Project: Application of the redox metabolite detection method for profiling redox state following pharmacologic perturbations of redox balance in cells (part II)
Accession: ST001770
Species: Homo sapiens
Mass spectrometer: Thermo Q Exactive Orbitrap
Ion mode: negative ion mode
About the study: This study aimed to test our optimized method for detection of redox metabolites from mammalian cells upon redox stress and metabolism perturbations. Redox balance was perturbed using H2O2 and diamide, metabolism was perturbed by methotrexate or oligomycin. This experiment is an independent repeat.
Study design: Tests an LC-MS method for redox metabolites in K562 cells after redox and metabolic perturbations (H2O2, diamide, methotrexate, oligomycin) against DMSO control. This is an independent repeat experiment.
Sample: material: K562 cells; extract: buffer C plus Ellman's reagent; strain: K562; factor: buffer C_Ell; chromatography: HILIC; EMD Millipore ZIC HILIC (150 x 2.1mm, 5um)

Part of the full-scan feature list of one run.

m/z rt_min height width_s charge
114.476 8.32 1.4e5 9 -
660.981 8.32 1.4e5 13 -
79.249 8.32 1.3e5 17 -
157.087 8.32 1.2e5 15 -
117.997 8.32 1.1e5 11 -
312.994 8.32 8.8e4 16 -
72.999 8.32 8.3e4 9 -
507.056 8.32 7.5e4 9 -
333.019 8.32 7.4e4 6 -
289.029 8.32 6.3e4 6 -
271.960 8.32 5.9e4 9 -
220.984 8.32 5.8e4 6 -
238.128 8.32 5.6e4 13 -
678.958 8.35 9.0e5 17 1
112.988 8.35 6.4e5 48 -
317.011 8.35 5.0e5 15 -
197.978 8.35 4.9e5 13 -
108.004 8.35 4.2e5 19 -
316.976 8.35 3.9e5 13 -
78.919 8.35 3.6e5 19 -
639.000 8.35 3.2e5 11 1
70.557 8.35 2.0e5 13 -
260.998 8.35 2.0e5 12 -
316.967 8.35 1.9e5 12 -
151.994 8.35 1.8e5 17 -
125.007 8.35 1.8e5 13 -
320.983 8.35 1.7e5 12 -
262.996 8.35 1.7e5 10 -
252.936 8.35 1.3e5 9 -
527.028 8.35 1.2e5 8 -
110.991 8.35 1.1e5 15 -
354.948 8.35 9.8e4 9 -
397.009 8.35 9.2e4 14 -
294.983 8.35 8.0e4 15 -
529.082 8.35 7.3e4 9 -
372.950 8.35 6.9e4 13 -
497.017 8.35 6.6e4 11 -
245.126 8.35 6.5e4 11 -
269.962 8.35 6.1e4 13 -
507.003 8.37 7.7e5 16 1
509.018 8.37 5.9e5 17 1
353.054 8.37 1.1e5 16 -
277.944 8.37 6.4e4 11 -
263.041 8.37 5.8e4 9 -
80.917 8.39 3.3e5 13 -
281.052 8.39 2.4e5 9 -
396.918 8.39 2.0e5 13 -
531.001 8.39 1.8e5 4 -
190.008 8.39 1.3e5 17 -
447.018 8.39 1.3e5 8 -
593.942 8.39 1.2e5 18 -
391.033 8.39 1.2e5 11 -
130.051 8.39 1.0e5 9 -
229.002 8.39 1.0e5 5 -
334.058 8.39 7.2e4 6 -
342.981 8.39 6.7e4 6 -
347.027 8.39 6.4e4 9 -
224.083 8.39 5.6e4 6 -
348.981 8.39 5.5e4 6 -
157.037 8.42 9.4e5 17 -
309.047 8.42 4.3e5 9 1
381.085 8.42 4.0e5 21 -
381.032 8.42 3.3e5 13 1
547.976 8.42 2.4e5 15 1
132.868 8.42 2.2e5 26 -
491.008 8.42 2.0e5 17 -
226.939 8.42 1.9e5 9 -
700.939 8.42 1.6e5 22 -
290.955 8.42 1.4e5 9 -
414.969 8.42 1.4e5 16 -
379.016 8.42 1.4e5 18 -
224.941 8.42 1.3e5 12 -
288.957 8.42 1.3e5 9 -
320.093 8.42 1.1e5 11 -
419.989 8.42 9.1e4 9 -
422.004 8.42 9.0e4 17 -
229.012 8.42 8.0e4 5 -
254.933 8.42 7.9e4 15 -
390.915 8.42 7.8e4 11 -
291.009 8.42 6.5e4 6 -
294.994 8.42 5.7e4 4 -
382.965 8.42 5.6e4 9 -
319.031 8.44 1.4e5 9 -
465.029 8.44 1.4e5 11 -
357.068 8.44 1.0e5 9 -
483.987 8.44 7.2e4 6 -
337.042 8.46 5.1e5 6 -
396.932 8.46 3.1e5 10 1
398.916 8.46 2.3e5 11 -
199.805 8.46 2.2e5 11 -
134.895 8.46 2.0e5 26 -
335.026 8.46 1.3e5 6 -
462.005 8.46 1.1e5 13 -
316.068 8.46 1.0e5 12 -
350.976 8.46 8.4e4 6 -
271.023 8.46 8.0e4 9 -
436.951 8.46 7.4e4 9 -
311.063 8.46 7.1e4 6 -
370.016 8.46 7.1e4 6 -
319.999 8.46 7.0e4 22 -
